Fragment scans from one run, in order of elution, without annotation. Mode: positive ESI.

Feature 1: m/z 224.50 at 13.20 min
strong (>30%): 211.1716 205.1608 193.1587 175.1484 165.0535 163.0721 149.0251 109.1021 95.0870 81.0699 67.0543
medium (5-30%): 220.1876 206.1600 181.1559 181.0876 177.1279 173.0780 159.0703 133.1026 91.0551 69.0704 55.0546

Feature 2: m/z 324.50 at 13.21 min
strong (>30%): 316.2462 315.1306
medium (5-30%): 320.2941 318.2869 317.2494 317.1133 316.1372 313.1495 305.1520 301.1826 293.2112 291.2091 287.1393 259.1688 257.1691 255.1219 243.1142 179.1052 85.0273
weak (<5%): 321.1080 275.1999 180.1072

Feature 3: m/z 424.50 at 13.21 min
strong (>30%): 415.3041 414.3001
medium (5-30%): 416.3040 339.2677 327.2264 321.2595 201.1635 158.0802
weak (<5%): 328.2337 227.1823 159.1189 133.0991

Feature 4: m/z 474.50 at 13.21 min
strong (>30%): 470.2682 465.2861 464.2826 454.2961 341.0187
medium (5-30%): 472.2708 471.2749 468.2742 455.2979 452.3003 446.1240 445.1236 430.2998 429.0874 415.3043 414.3030 369.1247 342.0206 340.2703 339.2746 221.0847 147.0654

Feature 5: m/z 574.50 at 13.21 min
strong (>30%): 471.2703 470.2673 454.2944
medium (5-30%): 569.2558 568.2311 566.2251 565.2273 563.2963 562.2842 561.2574 560.2379 559.2822 529.2019 511.1946 488.2763 472.2675 465.2239 464.2151 455.2911 359.1228 341.1139 299.1432

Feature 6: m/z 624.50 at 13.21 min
strong (>30%): 612.1852 611.1840 610.1798 607.1948 606.1840 397.0788 355.0650 345.1442 174.8840
medium (5-30%): 619.3555 613.1854 611.3580 609.3975 609.2170 608.1837 607.2833 603.1844 415.3176 401.3050 356.0707 346.1446 299.1391

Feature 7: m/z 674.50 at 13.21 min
strong (>30%): 669.1876 668.3929 666.2479 665.3224 665.2449 658.2383 657.2335 655.2236 647.2379 631.2390 630.2136 629.2235 587.2133 547.2168 529.2043 512.2057 511.1921 464.2817 429.1641 333.1383 315.0976 299.1326

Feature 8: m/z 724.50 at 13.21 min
strong (>30%): 722.2181 721.2179 719.2281 715.2123 714.2100 701.2137 515.1049
medium (5-30%): 720.2403 716.2169 710.1568 708.1432 706.1188 705.2279 704.1921 703.2120 669.1889 599.1693 517.1192 516.1030 499.1139 311.0163 159.0928

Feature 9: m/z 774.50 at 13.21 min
strong (>30%): 771.4202 768.4058 765.4199 763.9033 763.4008 763.2468 762.9059 762.0739 756.0441 719.3958 302.1170 217.0845 159.0926 130.0648 129.1029 120.0818 86.0974 70.0657
medium (5-30%): 758.2129

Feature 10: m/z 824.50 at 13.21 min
strong (>30%): 822.6807 821.7751 820.8027 814.4446 813.4620 809.4448 808.4009 805.5139 804.4043 803.2965 803.1454 783.4290 763.4011 762.9037 684.3637 217.0816 159.0933 130.0646 129.1033 120.0814 86.0967 70.0655

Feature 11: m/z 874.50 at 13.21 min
strong (>30%): 872.5221 871.5036 869.0653 864.2457 860.1076 856.8915 856.5163 856.2307 855.6937 855.5118 854.4589 854.3311 854.1672 853.0332 852.4189 851.8388 819.4502 366.1413 159.0922 129.1019 120.0807 86.0951

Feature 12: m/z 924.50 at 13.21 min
strong (>30%): 913.4298 912.9178 912.5486 911.5091 910.7094 910.5045 910.2007 909.9714 909.5739 909.3616 908.1799 908.0327 906.6487 657.2387 366.1387 159.0934 120.0813
medium (5-30%): 922.4940 921.0858 912.2472 863.9991 204.0881

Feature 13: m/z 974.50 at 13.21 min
strong (>30%): 972.2651 972.0711 971.5003 970.8293 970.6947 970.5365 969.1877 657.2299 366.1408 204.0874
medium (5-30%): 972.8350 972.5999 971.8652 969.4558 969.3109 966.3055 958.5154 955.7724 955.3624 954.5740 951.4531 274.0941

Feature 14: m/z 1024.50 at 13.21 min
strong (>30%): 1006.7114 1006.6142 1005.5267 1005.2961 657.2382 366.1406
medium (5-30%): 1021.5884 1020.9574 1020.5331 1011.8516 1011.1323 1010.9960 1009.5610 1008.4512 1008.2062 1007.5125 1007.0297 1005.1785 1004.2000 1003.7091 1001.5148 204.0878

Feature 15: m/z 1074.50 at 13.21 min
strong (>30%): 1071.0520 1068.9408 1067.2332 1066.5581 1065.1760 1063.5939 1062.7988 1062.5129 1062.0345 1059.9523 1059.5626 1054.6742 657.2369 470.2605 366.1389 204.0849

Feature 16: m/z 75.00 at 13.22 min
strong (>30%): 59.0476
medium (5-30%): 69.0433 61.0340 60.0767 53.0384 53.0025
weak (<5%): 60.0525 57.0572 56.0505

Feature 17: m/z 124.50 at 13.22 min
strong (>30%): 118.0864 58.0663
medium (5-30%): 122.0963 121.0275 119.0888 115.0643 114.0898 109.0687 108.0811 100.0773 93.0608 93.0351 86.0968 84.9584 81.0728 79.0543 73.0652 72.0822 70.0646 65.0383 59.0740 59.0489

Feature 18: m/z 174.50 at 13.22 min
strong (>30%): 172.1021 171.1415 170.0966 162.1146 161.0979 158.1537 153.0709 151.1127 149.1144 149.0212 135.0970 135.0441 133.0608 131.0812 130.0674 127.0392 123.1140 117.0665 107.0523 105.0685 103.0531 84.9598

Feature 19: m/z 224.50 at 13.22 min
strong (>30%): 211.1722 205.1577 193.1591 175.1506 159.0661 149.0245 119.0863 109.1001 95.0856 81.0704 55.0540
medium (5-30%): 220.1834 217.1018 189.0872 181.0860 177.0566 173.0824 158.0278 133.1011 129.0698 69.0707 67.0545

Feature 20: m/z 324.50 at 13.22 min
strong (>30%): 316.2502 315.1337 85.0269
medium (5-30%): 321.1223 320.2885 318.2744 317.2513 316.1329 313.1545 311.0822 307.1956 305.1707 291.2131 265.1405 259.1732 257.1743 239.1318 227.1211 213.1018 211.0975 179.1097 131.0822

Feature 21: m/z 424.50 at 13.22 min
strong (>30%): 415.3025 414.2984
medium (5-30%): 416.3063 339.2688 327.2346 321.2552 201.1634 158.0801
weak (<5%): 415.1669 340.2700 215.1767 175.1479 161.1314

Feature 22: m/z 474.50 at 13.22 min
strong (>30%): 471.2725 470.2634 465.2847 464.2819 454.2913 414.3005
medium (5-30%): 472.2663 469.2626 468.2688 466.2919 459.1850 455.2958 447.1163 446.1187 445.1227 430.0873 429.0888 415.3016 369.1282 341.0193 339.2720 207.0306

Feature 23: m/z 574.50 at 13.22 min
strong (>30%): 471.2661 470.2627 454.2901
medium (5-30%): 569.2612 568.2278 566.2298 565.2298 561.2552 560.2401 552.2795 551.2874 547.2195 529.2003 511.1878 488.2789 472.2596 465.2220 464.2165 455.2863 381.1011 359.1248 341.1136

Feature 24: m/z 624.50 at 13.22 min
strong (>30%): 612.1781 610.1852 608.1873 607.1964 606.1888 603.1796 397.0778 345.1436 174.8852
medium (5-30%): 621.3427 613.1986 611.1876 609.3730 609.2137 604.1852 603.2596 415.3176 399.0890 398.0828 356.0744 355.0650 299.1364

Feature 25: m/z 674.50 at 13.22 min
strong (>30%): 669.1904 668.3867 667.3481 666.3332 665.3270 665.2438 663.2647 661.3030 659.2524 658.2342 657.2312 647.2353 629.2216 587.2255 547.2239 529.2068 511.1999 464.2852 429.1657 333.1374 315.1017 299.1382

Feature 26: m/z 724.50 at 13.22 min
strong (>30%): 722.2134 721.2162 719.2333 715.2097 714.2024 703.2036 515.1085
medium (5-30%): 721.1113 720.2373 716.2059 710.1650 706.2365 705.2490 704.2108 702.2178 702.0962 701.2071 517.1119 499.1170 311.0201 295.0312 120.0817

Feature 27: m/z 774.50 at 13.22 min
strong (>30%): 768.4215 764.2256 763.4026 762.8950 760.5422 758.4044 758.2155 754.3923 749.3779 699.3558 627.3174 231.1116 217.0820 159.0910 130.0662 129.1019 120.0805 86.0967 70.0654
medium (5-30%): 772.4153 766.4200 759.4124

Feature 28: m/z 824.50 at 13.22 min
strong (>30%): 822.7327 822.4369 819.4333 814.4379 813.6962 812.4377 811.4093 810.4145 806.4181 805.5182 803.9523 790.4078 787.4208 763.4067 762.9086 719.3799 627.3275 159.0923 129.1031 120.0825 86.0970 70.0657

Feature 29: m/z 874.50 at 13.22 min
strong (>30%): 871.4441 870.9031 870.4509 870.2823 864.4817 863.9605 858.0165 856.5655 855.4947 855.0475 854.3354 854.2361 853.3807 853.0956 851.8029 763.3964 762.8953 683.8582 159.0919 129.1015 120.0803 86.0948

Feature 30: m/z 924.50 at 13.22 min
strong (>30%): 920.5066 920.2203 915.4363 914.6883 913.5024 913.2064 912.7579 912.0703 910.7853 909.4965 909.3426 909.1523 908.9859 908.8536 908.5666 908.0039 906.7069 906.4954 657.2391 366.1455 204.0871 120.0817

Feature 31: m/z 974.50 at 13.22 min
strong (>30%): 972.1306 971.9250 970.5852 657.2352 366.1408
medium (5-30%): 972.9470 972.2177 971.2936 970.3835 970.2202 969.9105 969.2598 969.1206 968.5103 967.7650 964.3956 961.5357 959.8694 957.8115 956.0494 864.2369 204.0866

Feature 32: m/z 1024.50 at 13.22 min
strong (>30%): 1009.5919 1008.1977 1006.7481 1005.3458 657.2292 366.1405
medium (5-30%): 1021.5654 1012.5401 1011.1620 1009.8253 1008.7740 1008.3513 1007.5166 1006.9930 1006.4458 1006.2215 1005.6363 1005.2640 1005.1093 1003.7238 1003.5244 204.0864

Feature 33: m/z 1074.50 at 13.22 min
strong (>30%): 1070.8494 1070.4980 1069.3719 1068.9291 1068.3373 1067.8608 1067.5444 1067.0533 1065.7798 1064.2947 1063.5770 1062.0981 1061.9342 1060.9729 1060.5763 1058.3427 1057.2720 1053.3851 1051.0912 657.2320 366.1354 204.0867

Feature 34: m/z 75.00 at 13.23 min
strong (>30%): 59.0489
medium (5-30%): 72.0810 70.0676 61.0423 61.0272 60.0817 58.9999 53.0377 53.0030 51.0248
weak (<5%): 72.0458 65.0410 56.0515

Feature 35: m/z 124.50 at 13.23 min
strong (>30%): 118.0857 73.0637 65.0379 59.0486 58.0637
medium (5-30%): 121.0925 121.0242 120.0930 114.0896 109.0093 108.0781 95.0872 93.0504 92.0521 91.0512 89.0586 84.9603 77.0383 72.0790 70.0633 59.0724 57.0309

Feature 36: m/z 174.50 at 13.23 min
strong (>30%): 170.0924 163.1194 159.0732 158.0939 153.0665 152.0626 151.1210 149.0221 135.0824 135.0417 133.0630 115.0539
medium (5-30%): 172.0945 163.0414 162.1111 133.0955 132.0810 127.0342 107.0792 93.0644 91.0538 84.9603

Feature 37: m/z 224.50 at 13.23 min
strong (>30%): 220.1807 217.1643 211.1730 206.1585 205.1572 193.1561 181.0790 177.1277 175.1484 159.0661 149.0227 133.0993 119.0856 109.1016 95.0851 91.0533 81.0688 69.0692 67.0519 55.0531
medium (5-30%): 147.1168 129.0673

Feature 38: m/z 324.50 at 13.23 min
strong (>30%): 316.2463 315.1335 85.0286
medium (5-30%): 321.1118 320.2890 319.1143 318.2856 318.1522 317.2480 317.1248 316.1396 314.1414 309.2221 301.1869 295.1942 293.2094 291.2171 259.1643 257.1686 213.1077 179.1071 157.1138

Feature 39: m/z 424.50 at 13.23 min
strong (>30%): 415.3052 414.3020
medium (5-30%): 416.3098 412.2787 339.2689 327.2343 321.2610 201.1641
weak (<5%): 215.1803

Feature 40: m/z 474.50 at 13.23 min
strong (>30%): 471.2695 470.2661 468.2728 465.2829 464.2832 454.2915 415.3029 414.2978 341.0184
medium (5-30%): 472.2924 469.2947 459.1586 455.3041 448.3134 446.1303 445.1207 433.3120 430.0885 429.0883 369.1153 221.0832 147.0653

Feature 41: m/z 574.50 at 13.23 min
strong (>30%): 565.2293 471.2665 470.2672 454.2913
medium (5-30%): 569.2504 568.2365 566.2282 563.3020 560.2485 550.3257 547.2100 530.2056 529.2093 512.1996 511.2059 488.2745 472.2663 465.2258 455.2948 381.0998 359.1225 341.1076

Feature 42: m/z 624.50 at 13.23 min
strong (>30%): 610.1836 607.1951 606.1895 603.1861 415.3204 397.0802 355.0717 345.1451 174.8865
medium (5-30%): 621.3473 612.1817 611.1824 609.1945 608.1879 604.1841 603.2697 591.3512 433.3297 398.0840 356.0715 346.1434 212.8423

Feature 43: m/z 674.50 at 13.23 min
strong (>30%): 669.1988 666.3408 665.2925 663.2839 657.2262 647.2343 629.2208 529.2010 315.0995
medium (5-30%): 671.2069 668.3962 661.2848 659.2756 658.2385 648.2460 587.2094 547.2214 511.1990 464.2834 429.1607 333.1357 299.1371

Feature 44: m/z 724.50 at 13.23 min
strong (>30%): 722.2043 721.2097 720.2336 719.2361 715.2084 714.2025 703.2136 701.2146 517.1131 515.1071 311.0162
medium (5-30%): 711.3533 710.1589 707.3151 706.2269 705.2324 669.1970 644.1379 599.1603 499.1149 295.0253 120.0812

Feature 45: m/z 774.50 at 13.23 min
strong (>30%): 772.4545 771.2596 768.3954 764.3662 763.3936 763.1327 762.9061 762.3705 761.3705 760.3387 759.4100 751.3851 732.3835 720.4113 697.3929 684.3732 159.0915 130.0641 129.1015 120.0805 86.0976 70.0653

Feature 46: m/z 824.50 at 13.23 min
strong (>30%): 822.4560 819.9265 815.4351 814.4749 813.2164 810.9776 807.7950 807.4241 806.4389 805.6765 805.4391 804.3510 803.2827 763.9012 763.4014 762.8965 217.0829 159.0915 129.1020 120.0803 86.0953 70.0650

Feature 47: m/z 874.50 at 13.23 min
strong (>30%): 870.4714 864.5046 864.2384 863.9996 859.4722 855.4510 855.2098 854.4472 854.2357 853.1959 853.0956 851.4475 763.3980 762.9022 657.2331 366.1420 204.0862 159.0917 129.1016 120.0803 86.0948 70.0638

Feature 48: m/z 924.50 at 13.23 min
strong (>30%): 921.6760 915.9436 915.3698 914.4911 913.3610 912.0468 911.4480 910.7404 910.1120 909.3973 909.3165 908.9600 908.1623 907.9746 907.8740 906.7444 906.5833 657.2416 366.1408 204.0867 129.1032 120.0808

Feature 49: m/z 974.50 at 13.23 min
strong (>30%): 972.5711 972.1787 972.0931 971.9393 971.7682 971.2764 970.7630 970.5549 969.2424 657.2372 366.1399 274.0916 204.0865
medium (5-30%): 972.4183 967.5038 962.5269 961.5029 955.9640 954.4865 168.0649 138.0549 120.0798

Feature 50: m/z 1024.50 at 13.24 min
strong (>30%): 1022.7484 1013.3077 1012.5549 1012.3716 1011.2183 1011.0731 1010.3268 1009.7047 1009.1813 1008.4308 1008.0326 1007.5598 1007.0023 1006.7494 1006.6395 1005.3844 1005.2230 1003.7911 1002.8460 657.2363 366.1393 204.0875

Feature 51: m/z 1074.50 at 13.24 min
strong (>30%): 1072.8013 1071.3035 1069.5262 1068.1793 1066.5197 1065.1057 1062.6226 1062.5018 1061.9794 1061.2615 1060.5261 1059.5430 1058.2404 1057.9463 1055.3562 1051.4569 1043.9963 657.2344 366.1380 204.0841
medium (5-30%): 1063.7303 1062.1720

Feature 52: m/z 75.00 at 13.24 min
strong (>30%): 59.0491
medium (5-30%): 72.0786 70.0635 69.0442 61.0287 60.0468 56.0499 53.0013
weak (<5%): 65.0402

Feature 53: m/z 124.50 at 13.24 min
strong (>30%): 118.0876 58.0668
medium (5-30%): 122.0928 121.0916 121.0333 119.0910 115.0563 109.0077 108.0752 103.0666 93.0682 91.0543 86.0623 84.9617 81.0693 79.0579 77.0395 73.0641 67.0536 65.0392 59.0699 59.0498

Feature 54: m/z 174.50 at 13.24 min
strong (>30%): 170.0964 169.1188 163.0398 153.1256 153.0694 152.0591 149.0206 136.0758 135.1163 135.0456 128.0620 120.0815 117.0732 117.0595 107.0853 105.0691 93.0644 91.0519 84.9570 73.0643 67.0536
medium (5-30%): 171.0991

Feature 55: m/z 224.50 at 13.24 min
strong (>30%): 211.1703 205.1557 193.1564 175.1480 149.0227 109.0998 95.0856 81.0703 67.0542
medium (5-30%): 220.1813 206.1608 181.0854 163.0763 159.0648 147.1143 133.0999 129.0697 119.0841 91.0523 83.0850 69.0705 55.0539

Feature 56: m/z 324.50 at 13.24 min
strong (>30%): 316.2457 315.1316
medium (5-30%): 321.1075 320.2894 318.2783 317.2485 317.1499 316.1413 315.2024 314.1477 313.1534 307.1810 305.1585 293.2073 283.1083 269.1685 259.1673 257.1718 255.1146 225.0905 179.1041 85.0266

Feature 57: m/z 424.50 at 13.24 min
strong (>30%): 415.3046 414.2991
medium (5-30%): 416.3097 339.2660 327.2298 321.2560 215.1767 201.1638
weak (<5%): 158.0820

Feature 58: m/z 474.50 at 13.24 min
strong (>30%): 471.2683 470.2655 464.2837 454.2906 445.1224
medium (5-30%): 472.2790 468.2694 466.2939 465.2832 459.1794 457.1681 455.2928 447.1106 446.1229 432.3079 429.0886 416.3063 415.3004 414.3008 342.0239 341.0183 339.2694

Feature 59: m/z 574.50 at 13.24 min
strong (>30%): 565.2290 529.2087 471.2714 470.2695 454.2883
medium (5-30%): 568.2293 567.2523 566.2374 561.2670 560.2449 547.2228 530.2098 511.1914 488.2812 472.2721 465.2270 464.2201 455.2964 449.1527 381.1010 359.1228 341.1118

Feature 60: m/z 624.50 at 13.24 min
strong (>30%): 610.1813 608.1953 607.1903 606.1915 603.1816 415.3193 397.0809 345.1437 174.8857
medium (5-30%): 613.1910 612.1906 611.1847 609.1766 605.1931 604.1935 433.3383 416.3276 398.0837 397.3131 356.0766 355.0705 299.1369

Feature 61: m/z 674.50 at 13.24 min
strong (>30%): 666.3364 665.3331 661.2973 658.2313 657.2317 629.2196 529.2053 366.1373
medium (5-30%): 669.1968 668.3878 667.3355 665.2424 659.2407 647.2375 630.2280 547.2205 530.2171 511.1994 429.1618 315.0991 299.1343 204.0844

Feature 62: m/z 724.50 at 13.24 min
strong (>30%): 722.2062 721.2121 720.2445 719.2380 715.2166 714.2042 710.1591 704.3268 703.2713 703.1921 702.1182 701.2085 515.1035
medium (5-30%): 720.0777 717.2029 716.1830 706.3069 704.1923 599.1694 499.1099 311.0134 159.0941

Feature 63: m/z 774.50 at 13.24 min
strong (>30%): 772.4689 770.4548 768.4216 767.1335 766.4291 764.3958 763.9128 763.4020 762.9106 762.1339 758.2209 755.3854 726.3682 719.8882 414.2979 217.0832 159.0941 129.1020 120.0813 86.0963 84.0452 70.0655

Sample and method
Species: Homo sapiens
Acquired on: TripleTOF 5600+
Clinical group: NASH with hepatocellular carcinoma
Method: SWATH positive mode
Material: serum
Data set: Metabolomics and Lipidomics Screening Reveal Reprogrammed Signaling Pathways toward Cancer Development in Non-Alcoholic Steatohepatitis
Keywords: NASH, HCC, Cancer, Metabolomics
